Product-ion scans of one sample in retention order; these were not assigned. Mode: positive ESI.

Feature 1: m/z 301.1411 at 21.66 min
145.1310 0.27, 149.0529 0.26, 203.1496 0.26, 217.2089 0.83, 255.3100 0.47, 264.0434 0.23, 270.8297 0.28, 284.3517 1.00

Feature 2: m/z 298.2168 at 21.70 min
95.0856 0.01, 97.1014 0.01, 109.1011 0.01, 123.1165 0.01, 240.2686 0.01, 241.1457 0.01, 267.2680 0.01, 270.1853 0.01, 270.2793 0.01, 280.2997 0.01, 298.2162 1.00

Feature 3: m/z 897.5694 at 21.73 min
417.2853 0.09, 460.3524 1.00, 522.1170 0.04, 523.2286 0.03, 583.4303 0.04, 614.5392 0.03, 712.7682 0.04, 836.7079 0.04, 838.5448 0.03, 861.6948 0.05, 879.6335 0.30, 880.6165 0.05

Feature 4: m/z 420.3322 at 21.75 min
171.1709 0.32, 267.2963 0.03, 403.3366 1.00

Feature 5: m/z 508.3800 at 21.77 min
104.1088 1.00, 184.0588 0.05, 367.4536 0.04, 421.3869 0.08, 431.4334 0.07, 449.4534 0.04, 490.5286 0.38, 491.4352 0.13

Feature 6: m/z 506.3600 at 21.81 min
181.0838 0.05, 240.1814 0.13, 365.4266 0.38, 445.3304 0.04, 447.4588 0.04, 488.4498 1.00, 489.4073 0.03

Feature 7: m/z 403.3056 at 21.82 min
109.1009 0.06, 123.0801 0.04, 149.0595 0.07, 167.9939 0.03, 283.2628 0.33, 284.2661 1.00

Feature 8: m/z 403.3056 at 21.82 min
171.0904 0.82, 171.8115 0.04, 233.2464 0.03, 249.2873 0.04, 255.2728 0.04, 277.1728 0.04, 283.2920 0.54, 284.2961 1.00, 311.2088 0.12, 329.3001 0.04, 340.4071 0.04, 343.2626 0.05, 345.3387 0.03, 347.2315 0.10, 358.4131 0.04, 359.4289 0.04, 367.3636 0.04, 375.3889 0.04, 385.3611 0.69, 386.3911 0.13

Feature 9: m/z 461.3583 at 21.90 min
167.9933 0.07, 176.9908 0.03, 290.2836 0.08, 308.2931 0.06, 339.2885 0.03, 401.2415 0.10, 418.2396 0.07, 419.2506 1.00

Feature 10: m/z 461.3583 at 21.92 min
277.3061 0.04, 295.3171 0.04, 308.3029 0.12, 339.3619 0.03, 343.3899 0.04, 377.4135 0.04, 399.3165 0.09, 401.3347 0.65, 402.3378 0.06, 403.4299 0.04, 404.4475 0.05, 405.4684 0.04, 406.3903 0.08, 416.2431 0.06, 417.3763 0.45, 418.4180 0.12, 419.3339 0.98, 427.3900 0.08, 444.3511 1.00, 445.2715 0.59

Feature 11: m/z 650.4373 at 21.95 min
184.0432 1.00, 307.2724 0.06, 530.5189 0.03, 592.5912 0.04, 607.5197 0.03, 618.4902 0.04, 632.4743 0.16, 633.5102 0.23

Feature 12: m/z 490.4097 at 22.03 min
120.9663 0.04, 187.1439 0.08, 327.2888 0.12, 429.2368 0.13, 447.2480 1.00

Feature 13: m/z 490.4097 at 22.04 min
187.1836 0.24, 188.2104 0.13, 427.4380 0.06, 429.3344 1.00, 430.3977 0.12, 431.4102 0.06, 432.4896 0.09, 433.6873 0.03, 437.5263 0.05, 445.4589 0.09, 446.7782 0.07, 447.3968 0.81, 448.4136 0.07, 455.4895 0.13, 472.4215 0.58, 473.4214 0.32

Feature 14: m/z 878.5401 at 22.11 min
184.0448 0.13, 478.4153 0.06, 496.4643 0.05, 594.4796 0.23, 640.4138 0.11, 654.5880 0.09, 662.5203 0.05, 692.5936 0.03, 693.6658 0.05, 706.6167 0.04, 718.5500 0.39, 724.6187 0.03, 732.6671 0.05, 734.5813 0.15, 737.5968 0.05, 742.5366 0.05, 748.4803 0.04, 760.5723 0.17, 762.6537 0.10, 778.5460 0.05, 819.6450 0.04, 820.6442 0.06, 842.6426 0.11, 844.7195 0.06, 860.6600 1.00, 861.7614 0.05

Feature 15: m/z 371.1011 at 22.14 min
129.1391 0.06, 147.0535 0.05, 177.1935 0.04, 259.2843 0.19, 283.2992 0.04, 311.2117 0.07, 313.2914 0.04, 314.9818 0.04, 326.3177 0.10, 329.3757 0.04, 335.3730 0.04, 352.4001 0.03, 353.3098 0.46, 354.2895 0.16, 355.1637 1.00

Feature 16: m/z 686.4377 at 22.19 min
184.0868 1.00, 185.0208 0.03, 429.1997 0.04, 430.2180 0.04, 431.1904 0.09, 503.5024 0.05, 626.5861 0.04, 627.4584 0.20, 668.6002 0.10, 669.5505 0.03

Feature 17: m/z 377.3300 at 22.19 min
97.1013 0.05, 107.0703 0.10, 111.1169 0.03, 133.0858 1.00, 151.0963 0.17, 177.1118 0.20, 195.1224 0.78

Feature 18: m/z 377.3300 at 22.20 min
89.0675 0.17, 133.0769 0.19, 151.1544 0.03, 177.1230 0.17, 195.1687 1.00, 271.3066 0.25, 315.3188 0.08, 333.3891 0.06, 359.3356 0.11

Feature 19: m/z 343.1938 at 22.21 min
189.0754 0.05, 201.2182 0.09, 203.2335 0.05, 211.1118 0.04, 213.1696 0.05, 217.1227 0.24, 229.1621 0.05, 231.1393 0.08, 240.2974 0.25, 243.2719 0.08, 245.2750 0.03, 255.2273 0.07, 271.3178 0.07, 282.3031 0.05, 283.2841 0.10, 285.3072 0.05, 298.3341 0.05, 301.2716 0.07, 325.3005 1.00, 326.4039 0.18

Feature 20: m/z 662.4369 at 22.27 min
184.0104 1.00, 184.9071 0.04, 521.4290 0.04, 603.4560 0.06, 644.4849 0.23, 645.4518 0.04

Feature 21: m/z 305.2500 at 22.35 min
121.1040 0.03, 123.1251 0.03, 133.1123 0.04, 135.0941 0.05, 137.0788 0.10, 149.1182 0.08, 151.1899 0.18, 163.1767 0.04, 165.1578 0.06, 167.2126 0.03, 177.1863 0.10, 179.1247 0.04, 181.1717 0.04, 189.1752 0.03, 191.2134 0.05, 193.1677 0.07, 201.1900 0.04, 202.1862 0.09, 203.1445 0.12, 205.1826 0.04, 207.1771 0.09, 209.1483 0.07, 217.2179 0.05, 221.1859 0.21, 223.2020 0.06, 235.2520 0.12, 245.1829 0.06, 249.2254 0.07, 259.2473 0.88, 260.1998 0.04, 262.1601 0.05, 263.2691 0.05, 269.2208 0.20, 287.2523 1.00, 288.3288 0.09

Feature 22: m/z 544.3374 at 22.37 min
184.1357 0.25, 278.1531 0.09, 485.3802 0.67, 486.4272 0.03, 496.9292 0.03, 501.4061 0.03, 509.2514 0.03, 526.4851 1.00, 527.5032 0.31

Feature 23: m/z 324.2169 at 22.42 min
164.1580 0.03, 170.2217 0.07, 250.2280 0.03, 264.2912 0.20, 266.3096 0.20, 279.2522 1.00, 294.6765 0.03, 296.3617 0.37, 307.3213 0.19

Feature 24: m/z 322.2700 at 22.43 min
163.0416 0.05, 177.2035 0.04, 209.1730 0.05, 220.2080 0.15, 221.2512 0.09, 238.2613 0.06, 249.2903 0.05, 252.1675 0.04, 262.2398 0.09, 263.2625 0.05, 269.3043 0.11, 277.3297 0.03, 287.3153 0.11, 294.3187 0.03, 304.3667 0.51, 305.3023 1.00

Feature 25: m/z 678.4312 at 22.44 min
184.0387 1.00, 184.9624 0.04, 506.4280 0.09, 524.4481 0.87, 537.5295 0.04, 620.4961 0.06, 634.5601 0.08, 656.8635 0.03, 660.5521 0.71, 661.5550 0.34

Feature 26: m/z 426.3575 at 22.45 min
241.1451 0.05, 247.2865 0.11, 255.1405 0.10, 265.2651 0.19, 269.2281 0.08, 283.1704 0.10, 297.2594 0.13, 311.3068 0.07, 325.2980 0.03, 328.2888 0.12, 363.3697 0.04, 366.2842 0.03, 367.3438 1.00, 368.2741 0.09, 381.3478 0.12, 390.3987 0.03, 391.4315 0.07, 408.3784 0.38, 409.4165 0.24

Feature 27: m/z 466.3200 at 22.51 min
292.2995 0.51, 293.3028 0.35, 294.3063 1.00, 310.3097 0.24, 311.3134 0.18, 312.3165 0.58, 391.2816 0.05, 392.2824 0.21, 448.3083 0.62, 466.3183 0.76

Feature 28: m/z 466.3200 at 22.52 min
310.3767 0.08, 311.3776 0.17, 312.3544 0.18, 423.3618 0.04, 446.4390 0.05, 447.3967 0.56, 448.3505 1.00, 449.0469 0.04

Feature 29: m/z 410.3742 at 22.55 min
123.0634 0.03, 270.2910 0.04, 284.2719 0.03, 296.3549 0.03, 335.3261 0.03, 336.3245 0.03, 337.3876 0.04, 350.4135 0.14, 351.3746 0.08, 352.3435 0.22, 365.3890 0.06, 369.1616 0.04, 375.3557 0.07, 378.2993 0.04, 392.3827 1.00, 393.3376 0.54

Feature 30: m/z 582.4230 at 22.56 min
104.1072 0.13, 118.8638 0.04, 184.0728 0.33, 185.0761 0.06, 305.3739 0.03, 308.2639 0.04, 313.7266 0.04, 314.8743 0.05, 337.0220 0.24, 337.3765 0.03, 338.0261 0.12, 393.0865 0.28, 394.0896 0.38, 469.1277 0.06, 470.1206 0.20, 513.7804 0.04, 525.1801 0.14, 526.1827 1.00, 527.1880 0.06, 576.9222 0.05

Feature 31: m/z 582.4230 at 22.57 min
524.4778 1.00, 525.3428 0.08, 526.3000 0.49, 527.3609 0.10, 564.5045 0.07, 565.5477 0.04

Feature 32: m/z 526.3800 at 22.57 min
104.1070 0.06, 184.0731 1.00, 185.0768 0.37, 186.0774 0.25, 470.1208 0.04, 508.3657 0.03

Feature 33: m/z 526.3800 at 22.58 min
184.1194 0.60, 185.1146 0.27, 186.1366 0.19, 470.3003 0.04, 506.5263 0.04, 507.5512 0.05, 508.5023 1.00, 509.5080 0.06

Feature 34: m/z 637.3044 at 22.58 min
337.0235 0.06, 393.0865 0.16, 469.1172 0.05, 525.1794 0.39, 581.2421 1.00, 637.3052 0.13

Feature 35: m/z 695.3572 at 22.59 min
146.9815 0.05, 184.0730 1.00, 185.0767 0.13, 317.1629 0.05, 335.1736 0.05, 391.1409 0.05, 511.3425 0.03, 512.3420 0.18, 636.3356 0.09, 677.4263 0.10

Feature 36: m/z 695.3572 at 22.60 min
184.0736 0.54, 185.0320 0.04, 389.2526 0.05, 390.3007 0.06, 391.2339 0.14, 509.5567 0.04, 510.5922 0.09, 511.4974 0.04, 512.5778 0.03, 524.5272 0.05, 525.5671 0.03, 553.4488 0.06, 554.4770 0.07, 571.5450 0.20, 580.6000 0.03, 597.6414 0.13, 619.5893 0.03, 634.6650 0.07, 635.4741 1.00, 636.4858 0.51, 637.6196 0.10, 639.5268 0.05, 645.4623 0.05, 651.5927 0.04, 659.6458 0.07, 660.6123 0.05, 662.5907 0.09, 663.5099 0.10, 676.5602 0.18, 677.5328 0.87, 678.4691 0.12, 686.4377 0.04

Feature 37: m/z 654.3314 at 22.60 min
124.9996 0.03, 146.9817 0.13, 184.0730 1.00, 185.0761 0.05, 222.0887 0.03, 471.3436 0.12, 595.3369 0.05

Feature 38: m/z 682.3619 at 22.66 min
184.0729 0.09, 393.0856 0.03, 499.3391 0.04, 525.1788 0.16, 581.2421 1.00, 637.3046 0.56

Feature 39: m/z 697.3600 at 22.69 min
97.0634 0.03, 117.0153 0.03, 121.1000 0.03, 146.9814 0.14, 184.0729 1.00, 185.0759 0.08, 343.1924 0.04, 385.0562 0.03, 412.8508 0.03, 490.2948 0.04, 513.3541 0.22, 514.3591 0.25, 519.2452 0.03, 524.2748 0.04, 525.1616 0.08, 577.5195 0.08, 581.2350 0.07, 599.5043 0.05, 603.4847 0.03, 637.3594 0.06, 638.3508 0.11

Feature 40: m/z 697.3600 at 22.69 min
184.0933 0.12, 343.3544 0.04, 392.3482 0.04, 393.1961 0.09, 512.4534 0.03, 551.6040 0.04, 572.6801 0.04, 573.6317 0.14, 598.5701 0.04, 599.6544 0.17, 610.4851 0.08, 626.0493 0.05, 636.6230 0.04, 637.4464 1.00, 638.4401 0.33, 639.4680 0.06, 647.7103 0.04, 661.6398 0.04, 665.5559 0.05, 678.6296 0.21, 679.5996 0.34, 680.4810 0.11, 688.9750 0.03

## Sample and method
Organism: Mus musculus; MERS coronavirus
Instrument: LTQ Orbitrap Velos
Sample: dose: 5x10^6 pfu; treatment: icMERS-CoV MA1 infection, 5x10^6 pfu; material: lung; method: lipidomics LC-MS/MS positive mode, LTQ Orbitrap Velos, HSS T3; time: day 4; strain: C57BL/6J-hDPP4
Project: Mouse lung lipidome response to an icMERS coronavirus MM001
